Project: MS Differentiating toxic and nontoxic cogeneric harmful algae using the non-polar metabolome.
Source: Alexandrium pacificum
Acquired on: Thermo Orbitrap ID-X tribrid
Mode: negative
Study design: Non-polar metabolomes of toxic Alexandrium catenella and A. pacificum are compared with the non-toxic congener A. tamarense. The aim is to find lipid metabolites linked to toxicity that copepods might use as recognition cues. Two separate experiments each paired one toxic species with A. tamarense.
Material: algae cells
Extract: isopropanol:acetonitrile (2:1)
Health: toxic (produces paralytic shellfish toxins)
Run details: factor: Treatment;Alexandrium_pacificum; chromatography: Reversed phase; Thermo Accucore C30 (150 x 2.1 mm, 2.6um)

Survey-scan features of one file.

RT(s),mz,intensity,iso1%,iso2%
120,477.253,1.4e5,-,-
120,542.379,1.4e5,-,-
120,1091.719,2.8e5,57,-
120,429.286,2.7e5,-,-
120,417.211,2.5e5,-,-
120,526.334,2.4e5,-,-
120,476.302,2.2e5,-,-
120,479.339,1.9e5,-,-
120,393.301,1.3e5,-,-
121,1513.098,4.9e5,83,46
121,369.243,4.0e5,-,-
121,699.380,1.8e5,-,-
121,523.348,1.6e5,38,-
121,1654.090,1.5e5,113,-
121,657.458,1.2e5,-,-
121,1164.721,7.0e5,72,33
121,716.393,3.0e5,-,-
121,759.501,1.7e5,-,-
121,629.348,1.5e5,-,-
121,421.260,1.4e5,-,-
122,271.228,7.2e5,19,-
122,381.231,3.2e5,-,-
122,735.502,2.8e5,-,-
122,337.275,1.3e5,-,-
122,463.343,1.2e5,-,-
122,709.384,4.4e5,41,-
122,468.342,2.5e5,-,-
122,543.391,1.9e5,-,-
122,373.010,1.8e5,-,-
122,450.359,1.5e5,-,-
122,491.269,1.2e5,-,-
122,681.421,1.1e5,-,-
123,333.220,3.0e5,-,-
123,285.244,2.6e5,-,-
123,583.327,1.3e5,-,-
123,1172.567,1.2e5,-,-
123,425.252,2.0e5,-,-
123,409.227,1.6e5,-,-
123,1465.970,1.5e5,-,-
123,451.251,1.4e5,-,-
123,456.378,1.3e5,-,-
123,331.204,1.2e5,-,-
123,397.260,1.2e5,-,-
124,467.338,5.8e5,-,-
124,789.331,3.3e5,47,-
124,368.288,3.0e5,-,-
124,451.180,2.0e5,-,-
124,556.393,2.0e5,-,-
124,395.259,2.0e5,-,-
124,487.020,1.5e5,-,-
124,887.482,1.4e5,-,-
124,391.001,1.3e5,-,-
124,329.233,1.2e5,-,-
124,781.511,1.2e5,-,-
124,425.258,4.7e5,31,-
124,560.380,4.0e5,35,-
124,661.485,3.2e5,-,-
124,428.302,2.1e5,-,-
124,625.342,1.3e5,-,-
124,615.332,1.2e5,-,-
125,407.317,7.1e5,23,-
125,383.328,4.8e5,-,-
125,367.231,2.2e5,-,-
125,665.325,2.0e5,-,-
125,865.463,1.9e5,46,-
125,669.367,1.5e5,-,-
125,174.828,1.5e5,-,-
125,418.273,1.3e5,-,-
126,469.285,4.8e5,-,-
126,670.417,3.5e5,30,-
126,790.511,3.3e5,66,-
126,275.202,3.2e5,-,-
126,370.304,3.2e5,-,-
126,341.306,2.6e5,-,-
126,613.341,2.0e5,-,-
126,401.254,1.9e5,-,-
126,505.285,1.7e5,-,-
126,515.339,1.3e5,-,-
126,410.236,1.3e5,-,-
126,725.394,1.2e5,-,-
126,756.490,1.2e5,-,-
126,458.162,1.1e5,-,-
126,699.195,4.2e5,54,-
126,538.316,4.1e5,31,-
126,761.461,3.0e5,-,-
126,859.452,2.9e5,-,-
126,513.311,2.7e5,-,-
126,401.235,2.4e5,-,-
126,489.336,2.2e5,-,-
126,497.258,2.1e5,-,-
126,200.859,2.0e5,-,-
126,375.236,2.0e5,-,-
126,713.484,1.8e5,-,-
126,657.458,1.5e5,-,-
126,363.221,1.2e5,-,-
127,377.237,5.9e5,-,-
127,381.247,5.0e5,-,-
127,489.278,2.9e5,-,-
127,156.981,2.9e5,-,-
127,587.322,1.8e5,-,-
127,676.415,1.5e5,-,-
127,554.377,1.4e5,-,-
127,461.304,1.2e5,-,-
127,465.359,7.4e5,34,-
127,423.291,6.6e5,42,27
127,391.252,4.9e5,-,-
127,527.397,4.8e5,-,-
127,439.286,4.7e5,-,-
127,537.381,3.7e5,48,-
127,987.515,3.7e5,71,-
127,475.267,3.6e5,-,-
127,323.259,2.3e5,-,-
127,875.560,2.2e5,-,-
127,671.437,1.8e5,-,-
127,697.453,1.8e5,-,-
127,695.438,1.5e5,-,-
127,551.360,1.3e5,-,-
127,680.482,1.1e5,-,-
128,581.405,6.9e5,32,-
128,597.437,6.8e5,-,-
128,471.370,6.7e5,23,-
128,583.421,6.6e5,-,-
128,569.405,6.5e5,35,-
128,499.365,5.8e5,36,-
128,399.312,5.2e5,21,-
128,710.505,5.0e5,-,-
128,625.432,4.7e5,38,-
128,485.349,4.5e5,38,-
128,523.365,4.0e5,-,-
128,421.275,3.9e5,-,-
128,513.381,3.9e5,35,-
128,524.405,3.7e5,-,-
128,507.370,3.6e5,-,-
128,637.432,3.4e5,43,-
128,651.448,3.4e5,49,-
128,571.421,3.0e5,-,-
128,791.426,3.0e5,-,-
128,613.432,2.8e5,50,-
128,735.409,2.5e5,43,-
128,725.485,2.3e5,-,-
128,641.427,2.2e5,-,-
128,767.532,2.1e5,-,-
128,605.442,2.0e5,-,-
128,693.458,1.8e5,-,-
128,552.400,1.8e5,-,-
128,860.455,1.7e5,-,-
128,639.411,1.7e5,-,-
128,677.463,1.7e5,-,-
128,741.479,1.7e5,-,-
128,685.453,1.6e5,-,-
128,671.474,1.5e5,-,-
128,335.226,1.4e5,-,-
128,679.442,1.4e5,-,-
128,701.373,1.3e5,-,-
128,697.396,1.3e5,-,-
128,657.422,1.3e5,-,-
128,706.380,1.2e5,-,-
128,754.519,1.2e5,-,-
128,427.307,6.4e5,22,-
128,639.447,6.0e5,34,-
128,653.463,5.5e5,-,-
128,413.364,5.5e5,-,-
128,662.346,5.5e5,49,-
128,565.410,5.4e5,34,-
128,854.543,5.4e5,64,-
128,421.332,5.2e5,-,-
128,567.390,4.7e5,30,-
128,597.400,4.0e5,-,-
128,621.437,3.6e5,39,-
128,669.458,3.6e5,40,-
128,753.410,3.5e5,-,-
128,653.427,3.4e5,-,-
128,845.472,3.3e5,71,-
128,695.474,3.1e5,56,-
128,599.416,3.0e5,-,-
128,173.435,3.0e5,-,-
128,429.286,2.9e5,-,-
128,424.352,2.9e5,-,-
128,627.447,2.9e5,-,-
128,493.354,2.8e5,-,-
128,401.270,2.8e5,-,-
128,325.184,2.7e5,-,-
128,703.389,2.5e5,-,-
128,579.390,2.3e5,-,-
128,583.385,2.3e5,-,-
128,498.353,2.1e5,-,-
128,665.427,2.0e5,-,-
128,160.974,2.0e5,-,-
128,737.484,1.9e5,-,-
128,456.342,1.8e5,-,-
128,385.332,1.7e5,-,-
128,668.446,1.6e5,-,-
128,565.374,1.6e5,-,-
128,719.257,1.6e5,-,-
128,691.479,1.6e5,-,-
128,577.411,1.5e5,-,-
128,669.184,1.5e5,-,-
128,767.495,1.4e5,-,-
128,969.504,1.3e5,-,-
129,485.386,7.0e5,27,-
129,720.352,6.2e5,53,-
129,511.365,5.6e5,40,-
129,353.306,5.6e5,27,-
129,425.364,5.6e5,-,-
129,579.426,5.5e5,47,-
129,609.437,5.4e5,39,-
129,684.433,5.4e5,35,-
129,833.436,4.6e5,65,-
129,787.477,4.2e5,74,-
129,1005.507,4.2e5,66,-
129,655.442,4.0e5,35,-
129,854.491,3.7e5,-,-
129,641.463,3.5e5,53,-
129,868.459,3.5e5,-,-
129,833.461,3.3e5,-,-
129,709.490,3.3e5,-,-
129,498.389,3.2e5,-,-
129,683.474,3.0e5,-,-
129,521.386,3.0e5,-,-
129,635.453,3.0e5,47,-
129,753.404,2.8e5,60,-
129,609.400,2.5e5,-,-
129,422.336,2.5e5,-,-
129,593.405,2.3e5,-,-
129,723.469,2.3e5,-,-
129,863.447,2.3e5,-,-
129,627.411,2.1e5,-,-
129,721.490,2.0e5,-,-
129,705.404,2.0e5,-,-
129,491.375,2.0e5,-,-
129,474.272,2.0e5,-,-
129,755.495,1.8e5,-,-
129,591.426,1.7e5,-,-
129,465.323,1.6e5,-,-
129,709.453,1.6e5,-,-
129,699.505,1.5e5,-,-
129,676.916,1.4e5,-,-
129,341.212,1.4e5,-,-
129,751.500,1.4e5,-,-
129,595.421,7.3e5,41,-
129,475.268,6.1e5,-,-
129,551.397,5.2e5,-,-
129,755.420,5.1e5,43,-
129,501.267,5.0e5,34,-
129,611.416,4.5e5,50,-
129,555.390,4.4e5,-,-
129,851.472,3.6e5,70,-
129,607.421,3.5e5,-,-
129,681.458,3.1e5,-,-
129,558.192,3.0e5,-,-
129,639.387,3.0e5,-,-
129,399.348,2.8e5,-,-
129,788.496,2.8e5,-,-
129,623.416,2.6e5,-,-
129,585.437,2.5e5,-,-
129,711.469,2.5e5,-,-
129,598.440,2.5e5,-,-
129,729.404,2.4e5,-,-
129,584.424,2.1e5,-,-
129,723.417,2.1e5,-,-
129,783.526,1.6e5,-,-
129,809.542,1.3e5,-,-
129,542.379,1.2e5,-,-
130,479.375,5.9e5,35,-
130,395.263,5.7e5,-,-
130,665.463,3.2e5,-,-
130,667.442,2.8e5,-,-
130,1010.535,2.4e5,-,-
130,497.295,2.4e5,-,-
130,735.399,2.2e5,-,-
130,707.474,2.2e5,-,-
130,463.344,2.2e5,-,-
130,557.405,2.1e5,-,-
130,791.397,1.9e5,-,-
130,797.542,1.7e5,-,-
130,877.462,1.7e5,-,-
130,556.430,1.4e5,-,-
130,668.482,1.4e5,-,-
130,905.493,1.1e5,-,-
131,879.478,4.5e5,49,-
131,759.445,4.2e5,45,-
131,505.354,3.3e5,-,-
131,988.963,2.6e5,-,-
131,548.382,2.1e5,-,-
131,449.268,1.9e5,-,-
131,769.511,1.5e5,-,-
131,713.521,1.4e5,-,-
131,543.428,1.3e5,-,-
131,967.544,1.1e5,-,-
131,439.274,3.1e5,-,-
131,367.264,3.0e5,-,-
131,355.321,2.9e5,-,-
131,503.315,2.2e5,-,-
131,654.467,2.1e5,-,-
131,724.911,1.3e5,-,-
132,725.376,6.0e5,79,-
132,989.512,5.5e5,66,-
132,667.168,4.9e5,34,-
132,499.401,3.2e5,-,-
132,413.339,2.8e5,-,-
132,847.452,2.1e5,-,-
132,459.312,1.6e5,-,-
132,1565.963,1.4e5,-,-
132,997.493,1.2e5,-,-
132,1075.510,1.2e5,-,-
132,259.002,1.1e5,-,-
132,301.217,5.4e5,-,-
132,961.517,4.4e5,66,-
132,401.143,3.8e5,-,-
132,1726.068,3.2e5,112,49
132,767.426,2.7e5,-,-
132,726.375,2.6e5,-,-
132,560.380,2.4e5,-,-
132,562.323,2.3e5,-,-
132,777.456,2.0e5,-,-
132,521.361,1.7e5,-,-
132,909.409,1.6e5,-,-
133,172.832,3.1e5,-,-
133,489.278,2.7e5,-,-
133,426.367,1.9e5,-,-
133,533.317,1.6e5,-,-
133,701.427,1.4e5,-,-
133,881.449,5.1e5,47,40
133,708.888,4.8e5,-,-
133,1432.810,2.2e5,-,-
133,667.404,2.1e5,-,-
133,200.859,1.7e5,-,-
133,483.301,1.6e5,-,-
134,355.285,7.5e5,23,-
134,816.512,4.9e5,45,-
134,339.232,4.6e5,-,-
134,803.426,4.4e5,50,-
134,853.478,3.5e5,56,-
134,174.829,3.5e5,-,-
134,1415.785,2.6e5,-,-
134,563.343,2.5e5,-,-
134,404.302,2.4e5,-,-
134,1710.109,2.4e5,123,-
134,174.827,1.8e5,-,-
134,365.236,4.6e5,-,-
134,748.431,4.4e5,46,-
134,1756.115,4.2e5,92,47
134,552.332,3.4e5,-,-
134,781.436,3.1e5,-,-
134,378.142,2.6e5,-,-
134,685.398,2.5e5,-,-
134,803.472,1.7e5,-,-
134,908.513,1.7e5,-,-
134,891.515,1.7e5,-,-
134,718.379,1.5e5,-,-
134,893.494,1.5e5,-,-
134,567.299,1.4e5,-,-
135,658.372,6.5e5,36,-
135,277.218,4.0e5,-,-
135,825.444,3.2e5,58,-
135,835.477,2.8e5,-,-
135,703.145,2.7e5,-,-
135,836.480,2.5e5,-,-
135,915.515,2.2e5,59,-
135,785.461,2.0e5,-,-
135,926.601,1.9e5,56,-
135,719.438,1.7e5,-,-
135,797.449,1.6e5,-,-
135,699.412,1.5e5,-,-
135,705.143,1.5e5,-,-
136,641.406,3.3e5,-,-
136,882.574,2.5e5,84,-
136,482.349,2.5e5,-,-
136,564.353,1.8e5,-,-
136,427.379,1.5e5,-,-
136,653.373,1.4e5,-,-
136,683.383,1.3e5,-,-
136,1033.539,3.4e5,55,-
136,797.472,2.5e5,-,-
136,913.938,2.2e5,-,-
136,625.341,2.1e5,-,-
136,627.355,1.9e5,-,-
136,325.275,1.8e5,-,-
136,378.276,1.6e5,-,-
136,511.329,1.5e5,-,-
136,697.398,1.3e5,-,-
137,384.312,6.0e5,-,-
137,629.322,5.5e5,-,-
137,498.306,4.1e5,-,-
137,723.417,3.3e5,56,-
137,1335.828,3.0e5,85,-
137,447.308,2.2e5,-,-
137,631.319,2.0e5,-,-
137,285.244,1.9e5,-,-
137,684.388,1.8e5,-,-
137,595.469,1.8e5,-,-
137,699.505,1.5e5,-,-
137,422.286,2.7e5,-,-
137,903.515,2.3e5,-,-
137,711.414,1.8e5,-,-
137,839.564,1.6e5,-,-
137,641.372,1.3e5,-,-
138,655.478,3.3e5,-,-
138,672.388,3.3e5,-,-
138,667.388,1.7e5,-,-
